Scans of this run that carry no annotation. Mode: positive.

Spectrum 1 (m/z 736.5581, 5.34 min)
719.535 21
678.505 999
595.475 152
184.073 148

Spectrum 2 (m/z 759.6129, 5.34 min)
759.623 149
701.556 999
700.487 21
618.509 29
184.073 298

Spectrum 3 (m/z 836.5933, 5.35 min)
778.540 999
651.529 713
650.522 137
649.525 76
576.509 39
184.073 112

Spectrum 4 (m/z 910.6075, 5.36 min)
852.557 999
850.536 46
725.552 799
184.074 61

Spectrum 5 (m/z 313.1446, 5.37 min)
313.144 700
296.203 111
295.238 22
255.116 41
239.077 70
205.086 406
176.115 34
170.077 25
149.022 999
91.054 620

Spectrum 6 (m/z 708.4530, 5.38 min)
691.506 405
691.474 442
673.507 109
621.357 471
621.339 157
593.507 400
430.252 174
341.313 103
259.211 135
197.083 282
186.078 239
185.073 222
184.070 247
88.112 999

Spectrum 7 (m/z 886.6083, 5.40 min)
886.599 339
828.555 999
701.546 158
700.535 20
626.519 20
184.072 78

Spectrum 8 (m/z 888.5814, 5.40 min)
830.557 999
829.554 117
703.555 81
184.070 66

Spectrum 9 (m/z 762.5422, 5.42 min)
704.524 999
621.484 94
184.073 238

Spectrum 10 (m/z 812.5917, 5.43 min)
779.543 22
778.540 28
754.540 284
671.496 999
670.492 138
669.490 63
627.526 42
386.281 31
184.074 51

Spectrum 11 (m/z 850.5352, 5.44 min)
850.543 999
833.552 12
832.581 100
792.551 10
791.464 126
667.472 117
651.522 13
650.524 32
645.492 10
184.072 26

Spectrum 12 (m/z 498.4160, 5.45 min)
498.416 441
481.430 53
481.394 37
463.448 25
463.380 999
449.419 31
449.398 34
431.400 24
372.970 65
211.095 282
193.086 199
165.090 557
137.098 33

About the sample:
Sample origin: Mus musculus
Sample: health: muscular dystrophy model; material: tibialis anterior skeletal muscle; genotype: mdx/mTR mutant; method: positive mode
Study: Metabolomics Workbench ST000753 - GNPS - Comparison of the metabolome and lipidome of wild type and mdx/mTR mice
